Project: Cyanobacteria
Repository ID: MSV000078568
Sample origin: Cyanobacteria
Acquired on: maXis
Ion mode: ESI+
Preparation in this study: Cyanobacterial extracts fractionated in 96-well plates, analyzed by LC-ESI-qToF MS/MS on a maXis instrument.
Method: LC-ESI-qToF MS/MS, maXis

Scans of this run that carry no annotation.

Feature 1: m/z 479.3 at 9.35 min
227.0=40
229.2=53
237.9=42
347.9=42
464.5=83
476.3=42
477.3=59
479.3=100
479.3=47
479.6=65

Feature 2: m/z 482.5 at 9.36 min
126.1=3
147.1=3
254.3=4
255.3=4
256.3=4
424.8=3
435.2=3
436.3=3
480.6=52
482.5=100

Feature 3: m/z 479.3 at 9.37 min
242.3=65
258.3=63
282.3=58
299.2=68
310.3=65
385.2=59
392.9=63
413.3=58
479.3=100
479.5=77

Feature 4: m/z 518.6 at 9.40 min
131.1=45
206.1=45
270.3=68
301.2=40
371.3=39
500.8=39
518.3=41
518.3=67
518.6=100
518.8=91

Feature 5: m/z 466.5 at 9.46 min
235.4=4
242.3=6
243.3=4
268.5=5
461.7=4
463.3=4
463.8=4
464.5=5
466.3=5
466.5=100

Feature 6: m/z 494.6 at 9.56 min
159.1=5
220.9=5
226.9=9
240.9=5
288.9=8
357.1=5
381.2=6
492.6=7
494.5=5
494.6=100

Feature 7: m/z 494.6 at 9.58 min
175.0=5
227.0=12
243.9=5
288.9=6
361.1=5
367.8=5
368.9=5
463.3=5
492.5=11
494.6=100

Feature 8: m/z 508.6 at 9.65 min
155.1=4
177.0=3
227.0=4
256.3=3
284.3=3
363.7=3
467.4=3
505.2=3
506.6=5
508.6=100

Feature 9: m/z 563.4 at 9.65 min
151.9=10
159.0=19
221.1=12
227.0=20
292.9=10
296.3=10
356.9=11
561.4=13
563.4=12
563.4=100

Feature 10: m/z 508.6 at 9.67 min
137.1=3
169.1=3
256.3=4
308.9=3
438.2=3
467.4=4
471.0=3
479.8=3
506.0=3
508.6=100

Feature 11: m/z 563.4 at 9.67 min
89.3=5
159.0=10
171.0=6
210.1=7
227.0=8
362.9=8
561.4=6
563.4=7
563.4=100
563.5=7

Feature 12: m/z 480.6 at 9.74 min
210.1=2
242.3=3
256.3=4
258.3=4
364.9=3
435.2=3
464.5=4
478.5=3
478.8=3
480.6=100

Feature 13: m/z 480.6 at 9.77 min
127.0=2
190.7=2
240.3=2
246.1=2
254.3=4
256.3=2
298.6=2
327.6=2
389.4=2
480.5=100

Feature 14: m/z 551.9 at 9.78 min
144.1=98
201.0=92
268.3=85
272.7=100
340.4=83
358.3=86
508.5=78
518.8=83
533.5=88
543.4=90

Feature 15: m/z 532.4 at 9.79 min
177.2=8
227.0=17
254.1=7
342.2=8
465.2=11
529.3=8
530.4=8
530.5=23
530.9=8
532.4=100

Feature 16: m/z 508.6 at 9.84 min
227.0=3
232.1=3
256.3=3
306.9=3
329.3=3
376.9=3
506.6=3
508.4=3
508.6=100
509.0=3

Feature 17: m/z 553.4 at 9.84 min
277.0=8
340.4=11
356.9=8
492.5=9
543.3=8
550.6=11
550.6=9
551.4=23
551.9=8
553.4=100

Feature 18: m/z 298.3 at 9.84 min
90.5=11
159.0=9
180.1=9
185.9=7
189.0=9
211.1=9
217.9=9
296.2=8
298.1=8
298.3=100

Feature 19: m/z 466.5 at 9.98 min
130.0=9
136.1=9
223.1=13
264.9=8
333.2=8
340.0=10
463.8=10
466.3=28
466.5=100
466.8=35

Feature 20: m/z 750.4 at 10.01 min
159.0=10
227.0=19
442.9=10
443.9=10
709.4=100
710.4=21
711.4=40
712.4=19
747.6=16
750.6=12

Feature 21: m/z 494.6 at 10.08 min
159.0=2
226.9=5
242.3=2
395.0=2
454.0=3
457.5=3
479.5=3
481.8=3
492.6=7
494.6=100

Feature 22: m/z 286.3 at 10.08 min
102.1=7
109.1=7
207.0=6
219.1=5
220.9=5
243.9=5
261.9=5
284.3=11
286.3=5
286.3=100

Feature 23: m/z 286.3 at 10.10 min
103.1=5
184.9=5
201.1=7
220.0=6
220.9=7
268.3=6
269.3=6
284.3=11
284.3=10
286.3=100

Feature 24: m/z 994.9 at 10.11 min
227.0=10
430.9=5
520.6=4
520.6=4
522.6=100
523.6=32
524.6=15
862.8=4
914.9=4
994.9=7

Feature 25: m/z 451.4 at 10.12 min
221.6=5
364.9=5
371.2=7
383.0=5
389.0=6
392.8=5
413.3=9
449.2=7
449.3=10
451.4=100

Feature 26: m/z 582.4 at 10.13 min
255.3=8
272.7=9
446.9=8
451.4=8
532.3=8
543.8=9
574.3=8
579.7=8
580.4=14
582.4=100

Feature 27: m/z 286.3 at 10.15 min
83.8=5
116.0=4
155.3=3
220.9=4
237.2=3
240.2=4
245.9=4
284.3=100
286.2=4
286.3=85

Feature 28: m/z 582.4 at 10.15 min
173.2=7
262.9=7
266.0=7
340.4=7
447.9=7
451.4=8
483.5=13
504.2=7
579.9=7
582.4=100

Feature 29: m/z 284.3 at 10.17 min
127.9=1
172.1=1
188.0=1
201.0=1
222.9=1
243.9=1
244.1=1
245.9=1
267.3=1
284.3=100

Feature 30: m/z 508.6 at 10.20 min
66.9=4
242.3=3
252.9=3
256.3=5
257.3=3
284.3=3
301.2=4
443.8=4
506.6=3
508.6=100
